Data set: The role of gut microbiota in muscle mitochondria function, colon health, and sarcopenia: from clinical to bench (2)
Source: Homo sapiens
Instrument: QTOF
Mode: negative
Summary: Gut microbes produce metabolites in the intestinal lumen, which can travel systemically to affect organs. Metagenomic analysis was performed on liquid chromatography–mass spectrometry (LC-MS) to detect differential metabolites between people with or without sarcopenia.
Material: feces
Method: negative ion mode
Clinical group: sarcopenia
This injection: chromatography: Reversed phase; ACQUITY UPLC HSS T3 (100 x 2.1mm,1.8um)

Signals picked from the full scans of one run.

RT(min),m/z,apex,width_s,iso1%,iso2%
4.51,179.841,3.3e2,12,-,-
4.51,981.015,3.2e2,5,-,-
4.51,357.189,2.9e2,7,-,-
4.51,621.159,2.6e2,6,-,-
4.52,530.253,1.2e3,3,-,-
4.52,212.129,1.0e3,6,-,-
4.52,269.045,9.9e2,6,-,-
4.52,184.098,6.9e2,5,-,-
4.52,379.139,5.2e2,8,-,-
4.52,480.163,4.4e2,3,-,-
4.52,394.114,3.1e2,2,-,-
4.52,243.898,3.0e2,4,-,-
4.52,332.119,2.8e2,2,-,-
4.53,373.153,1.1e3,3,-,-
4.53,345.148,1.0e3,4,-,-
4.53,549.234,6.8e2,3,-,-
4.53,201.834,5.8e2,14,-,-
4.53,522.213,4.7e2,3,-,-
4.53,197.903,2.9e2,4,-,-
4.54,209.949,7.0e2,14,-,-
4.54,379.187,4.6e2,7,-,-
4.54,523.221,4.2e2,3,-,-
4.54,584.204,3.8e2,3,-,-
4.54,476.202,3.8e2,2,-,-
4.54,80.966,3.0e2,2,-,-
4.55,213.113,3.0e2,4,-,-
4.56,235.101,1.2e3,3,-,-
4.56,599.289,5.0e2,7,-,-
4.56,217.850,3.4e2,5,-,-
4.56,389.123,9.2e2,3,-,-
4.56,255.087,3.7e2,2,-,-
4.57,293.102,6.1e2,2,-,-
4.57,519.331,4.2e2,4,-,-
4.57,203.832,3.7e2,14,-,-
4.57,955.968,3.4e2,10,-,-
4.57,514.891,3.0e2,5,-,-
4.57,406.207,2.6e2,5,-,-
4.58,343.082,5.9e2,3,-,-
4.58,399.162,3.4e2,4,-,-
4.59,259.816,1.1e3,35,-,-
4.59,412.172,4.6e2,6,-,-
4.59,285.113,4.3e2,2,-,-
4.59,271.154,4.0e2,4,-,-
4.59,381.228,3.5e2,2,-,-
4.59,406.159,2.9e2,4,-,-
4.59,441.132,2.8e2,4,-,-
4.60,381.202,4.2e2,5,-,-
4.60,275.177,3.2e2,2,-,-
4.61,271.191,1.2e3,3,-,-
4.61,296.008,1.2e3,4,-,-
4.61,297.883,9.4e2,4,-,-
4.61,369.065,8.7e2,2,-,-
4.61,335.160,7.1e2,7,-,-
4.61,166.087,6.8e2,5,-,-
4.61,254.993,6.0e2,4,-,-
4.61,445.095,5.9e2,2,-,-
4.61,419.148,5.6e2,6,-,-
4.61,356.135,5.5e2,4,-,-
4.61,303.171,5.2e2,4,-,-
4.61,380.146,4.9e2,3,-,-
4.61,277.920,4.7e2,3,-,-
4.61,259.155,4.5e2,3,-,-
4.61,298.984,4.2e2,2,-,-
4.61,279.918,3.4e2,3,-,-
4.61,355.897,3.3e2,3,-,-
4.61,295.886,1.3e3,3,-,-
4.61,372.039,7.3e2,2,-,-
4.61,482.022,5.3e2,4,-,-
4.61,193.004,5.2e2,4,-,-
4.61,160.106,4.8e2,12,-,-
4.61,299.881,4.2e2,2,-,-
4.61,194.083,3.9e2,3,-,-
4.61,177.845,3.1e2,8,-,-
4.61,158.847,3.1e2,10,-,-
4.62,217.048,9.3e2,5,-,-
4.62,293.035,8.9e2,5,-,-
4.62,484.019,4.2e2,5,-,-
4.62,257.166,3.7e2,7,-,-
4.62,217.850,3.4e2,4,-,-
4.62,351.190,3.4e2,8,-,-
4.62,257.139,3.4e2,3,-,-
4.63,113.097,5.8e2,36,-,-
4.63,182.082,3.5e2,4,-,-
4.63,365.197,2.7e2,2,-,-
4.64,361.222,3.8e2,2,-,-
4.64,213.112,3.2e2,2,-,-
4.65,275.182,3.8e2,4,-,-
4.65,97.960,3.4e2,4,-,-
4.65,550.995,3.0e2,3,-,-
4.66,547.001,1.0e3,4,27,88
4.66,484.127,8.2e2,5,-,-
4.66,115.077,4.5e2,7,-,-
4.66,513.022,4.3e2,3,-,-
4.66,192.959,3.6e2,3,-,-
4.66,195.932,2.8e2,2,-,-
4.66,511.024,6.0e2,3,-,-
4.66,258.134,5.6e2,3,-,-
4.66,359.207,5.0e2,43,-,-
4.66,605.211,4.1e2,7,-,-
4.66,595.181,3.6e2,3,-,-
4.66,722.373,3.5e2,4,-,-
4.67,130.066,1.2e3,3,-,-
4.67,199.098,9.3e2,8,-,-
4.67,241.107,7.8e2,3,-,-
4.67,174.056,3.9e2,2,-,-
4.67,359.113,3.7e2,3,-,-
4.67,201.113,3.7e2,12,-,-
4.68,533.310,5.9e2,7,-,-
4.68,375.201,4.6e2,5,-,-
4.68,327.086,4.3e2,2,-,-
4.68,99.926,4.3e2,10,-,-
4.68,611.259,3.4e2,3,-,-
4.69,452.118,9.5e2,3,-,-
4.69,253.108,3.8e2,2,-,-
4.70,267.072,8.3e2,4,-,-
4.70,713.281,7.1e2,10,42,-
4.70,249.977,3.5e2,9,-,-
4.71,357.191,5.0e2,14,-,-
4.71,387.108,4.4e2,4,-,-
4.71,736.238,4.2e2,6,-,-
4.71,435.205,3.7e2,3,-,-
4.71,490.226,2.9e2,4,-,-
4.71,414.187,6.4e2,7,-,-
4.71,589.303,5.2e2,8,-,-
4.71,287.150,4.4e2,4,-,-
4.71,450.296,3.6e2,6,-,-
4.71,652.295,3.2e2,4,-,-
4.71,415.188,3.2e2,2,-,-
4.71,101.061,3.0e2,2,-,-
4.72,609.327,8.7e2,6,36,-
4.72,406.207,7.3e2,8,-,-
4.72,627.337,6.5e2,8,-,-
4.72,707.323,5.8e2,4,-,-
4.73,225.113,8.9e2,3,-,-
4.73,199.134,5.7e2,2,-,-
4.73,693.258,5.5e2,5,-,-
4.73,239.129,5.4e2,5,-,-
4.73,627.293,3.5e2,5,-,-
4.73,387.239,2.5e2,3,-,-
4.74,550.346,1.1e3,5,-,-
4.74,615.314,9.0e2,7,45,-
4.74,694.275,8.5e2,8,-,-
4.74,689.285,5.9e2,7,-,-
4.74,306.119,3.9e2,2,-,-
4.75,380.146,1.1e3,3,-,-
4.75,484.208,4.4e2,3,-,-
4.75,271.154,4.0e2,18,-,-
4.75,155.107,3.5e2,4,-,-
4.75,911.489,3.4e2,2,-,-
4.75,319.129,3.0e2,2,-,-
4.75,405.158,2.9e2,2,-,-
4.76,389.163,1.4e3,8,25,-
4.76,678.309,1.2e3,9,52,-
4.76,333.144,4.9e2,5,-,-
4.76,565.213,4.2e2,5,-,-
4.76,502.218,3.5e2,12,-,-
4.76,981.014,2.5e2,4,-,-
4.76,408.222,8.5e2,11,-,-
4.76,335.160,3.7e2,18,-,-
4.76,602.353,2.9e2,3,-,-
4.77,586.254,4.9e2,2,-,-
4.77,721.309,3.2e2,3,-,-
4.77,425.217,2.7e2,6,-,-
4.78,695.278,3.5e2,7,-,-
4.79,115.077,3.8e2,20,-,-
4.79,411.237,2.9e2,11,-,-
4.80,486.124,8.2e2,3,-,-
4.80,459.105,4.5e2,3,-,-
4.81,417.132,7.9e2,3,-,-
4.81,359.155,4.9e2,3,-,-
4.81,409.223,4.6e2,40,-,-
4.81,134.894,3.3e2,4,-,-
4.81,213.113,2.7e2,4,-,-
4.81,357.156,1.3e3,4,-,-
4.81,321.179,1.1e3,4,-,-
4.81,291.171,8.9e2,3,-,-
4.81,303.171,5.2e2,4,-,-
4.81,307.166,3.6e2,3,-,-
4.81,419.147,3.3e2,2,-,-
4.81,387.166,2.8e2,5,-,-
4.82,563.234,6.4e2,5,-,-
4.83,485.220,1.2e3,4,-,-
4.83,241.108,4.3e2,2,-,-
4.83,488.236,3.2e2,2,-,-
4.83,122.894,2.6e2,4,-,-
4.84,267.073,1.2e3,3,-,-
4.84,483.204,8.9e2,4,49,-
4.84,468.213,7.2e2,7,42,-
4.84,432.240,4.5e2,4,-,-
4.84,269.139,3.8e2,3,-,-
4.84,536.215,3.4e2,2,-,-
4.84,317.196,3.1e2,2,-,-
4.85,533.223,1.2e3,7,-,-
4.85,514.892,2.6e2,11,-,-
4.85,346.231,2.6e2,4,-,-
4.86,500.202,4.7e2,10,-,-
4.86,363.145,4.6e2,3,-,-
4.86,448.280,3.6e2,5,-,-
4.86,981.016,2.7e2,3,-,-
4.86,661.286,4.8e2,2,-,-
